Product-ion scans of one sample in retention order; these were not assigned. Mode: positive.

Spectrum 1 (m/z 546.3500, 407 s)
[529.4157]=16
[528.4106]=51
[527.4264]=100
[526.6031]=3
[186.0902]=2
[185.1174]=8
[184.0944]=29

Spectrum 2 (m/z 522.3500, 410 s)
[522.3463]=21
[504.3360]=10
[503.3329]=3
[186.0779]=23
[185.0772]=36
[184.0736]=100
[105.1101]=13
[104.1069]=44

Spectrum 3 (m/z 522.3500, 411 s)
[504.3840]=100
[503.4180]=71
[502.4393]=4
[186.0910]=5
[185.0971]=12
[184.0747]=35

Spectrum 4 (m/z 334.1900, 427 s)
[317.2023]=100
[299.3053]=15
[288.3393]=9
[276.2018]=8
[274.2420]=11
[215.1754]=19
[171.2193]=28
[169.1194]=23
[157.1603]=22
[155.1671]=14
[149.1439]=20
[141.1860]=8
[123.1581]=8
[115.1543]=12
[113.0635]=24
[109.0907]=11
[101.0458]=29
[97.1134]=22

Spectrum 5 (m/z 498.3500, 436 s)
[498.3482]=2
[480.3333]=2
[186.0778]=30
[185.0772]=41
[184.0736]=100
[104.1070]=4

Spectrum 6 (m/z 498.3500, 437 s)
[480.4057]=57
[479.3872]=89
[478.5075]=3
[186.0697]=15
[185.0668]=38
[184.0624]=100

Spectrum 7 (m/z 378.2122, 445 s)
[369.2843]=10
[361.1878]=84
[360.2708]=100
[359.3347]=24
[343.2668]=27
[322.2232]=35
[318.2631]=28
[248.2001]=21
[196.2049]=15
[195.1938]=24
[159.1762]=10
[157.0266]=32
[155.1578]=13
[141.1454]=25
[123.0782]=22
[111.1305]=21
[99.0447]=50
[95.1202]=8

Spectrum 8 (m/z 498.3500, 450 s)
[498.3466]=26
[480.3362]=8
[479.3330]=9
[186.0780]=14
[185.0772]=32
[184.0737]=100
[105.1102]=12
[104.1070]=40

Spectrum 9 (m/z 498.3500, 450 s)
[480.2606]=25
[479.4426]=100
[185.1140]=11
[184.2063]=34

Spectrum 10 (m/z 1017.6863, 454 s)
[522.3564]=6
[496.3408]=27
[478.3302]=5
[184.0736]=100
[124.9999]=2
[104.1070]=15

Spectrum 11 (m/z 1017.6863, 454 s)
[958.7111]=2
[679.4627]=7
[625.5351]=43
[536.4211]=7
[522.4048]=100
[510.5088]=9
[504.4222]=12
[496.3935]=99
[478.3815]=18

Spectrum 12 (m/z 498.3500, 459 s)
[498.3452]=19
[480.3353]=8
[479.3331]=4
[315.2815]=2
[186.0778]=21
[185.0771]=37
[184.0735]=100
[105.1101]=13
[104.1069]=43

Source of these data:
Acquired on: LTQ Velos ETD
Run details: method: LC-MS/MS lipidomics, positive mode; run type: pooled QC
Study: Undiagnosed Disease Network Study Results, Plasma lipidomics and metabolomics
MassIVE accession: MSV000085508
